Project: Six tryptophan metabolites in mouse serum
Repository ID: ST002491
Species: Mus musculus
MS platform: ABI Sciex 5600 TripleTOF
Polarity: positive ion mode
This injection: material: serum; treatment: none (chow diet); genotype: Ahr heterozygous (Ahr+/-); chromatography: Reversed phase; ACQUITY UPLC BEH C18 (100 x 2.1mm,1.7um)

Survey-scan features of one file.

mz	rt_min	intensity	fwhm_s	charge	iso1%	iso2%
164.920	4.32	2.0e2	28	-	-	-
177.089	4.32	1.8e2	18	-	-	-
171.099	4.32	1.4e2	21	-	-	-
136.922	4.32	1.3e2	23	-	-	-
145.047	4.32	1.3e2	10	-	-	-
114.970	4.36	1.2e2	49	-	-	-
190.050	4.40	9.8e2	10	-	-	-
257.103	4.40	1.3e2	23	-	-	-
258.019	4.45	1.9e3	10	-	-	-
141.091	4.45	1.5e3	13	-	-	-
95.085	4.45	9.3e2	8	-	-	-
286.013	4.45	6.6e2	8	-	-	-
321.151	4.45	4.7e2	16	-	-	-
355.987	4.45	3.6e2	10	-	-	-
356.993	4.45	3.5e2	13	-	-	-
484.103	4.45	2.5e2	13	-	-	-
371.099	4.45	1.8e2	21	-	-	-
140.068	4.49	4.1e2	44	-	-	-
156.965	4.49	1.3e2	70	-	-	-
81.937	4.49	9.1e1	52	-	-	-
114.091	4.53	6.8e2	26	-	-	-
299.045	4.53	4.6e2	8	-	-	-
237.074	4.53	2.7e2	8	-	-	-
136.074	4.53	1.3e2	13	-	-	-
201.110	4.58	1.9e3	10	1	9	-
285.029	4.58	9.0e2	16	-	-	-
215.089	4.58	5.5e2	10	-	-	-
291.141	4.58	4.9e2	16	-	-	-
257.148	4.58	2.0e2	23	-	-	-
280.094	4.58	9.4e1	23	-	-	-
225.074	4.62	6.4e2	10	-	-	-
155.106	4.62	2.8e2	13	-	-	-
429.116	4.62	2.0e2	23	-	-	-
173.117	4.62	1.7e2	26	-	-	-
218.970	4.66	3.4e2	16	-	-	-
194.118	4.66	2.0e2	44	-	-	-
113.107	4.66	1.5e2	62	-	-	-
193.919	4.66	1.3e2	26	-	-	-
211.094	4.71	1.1e3	10	-	-	-
365.084	4.71	8.9e2	10	-	-	-
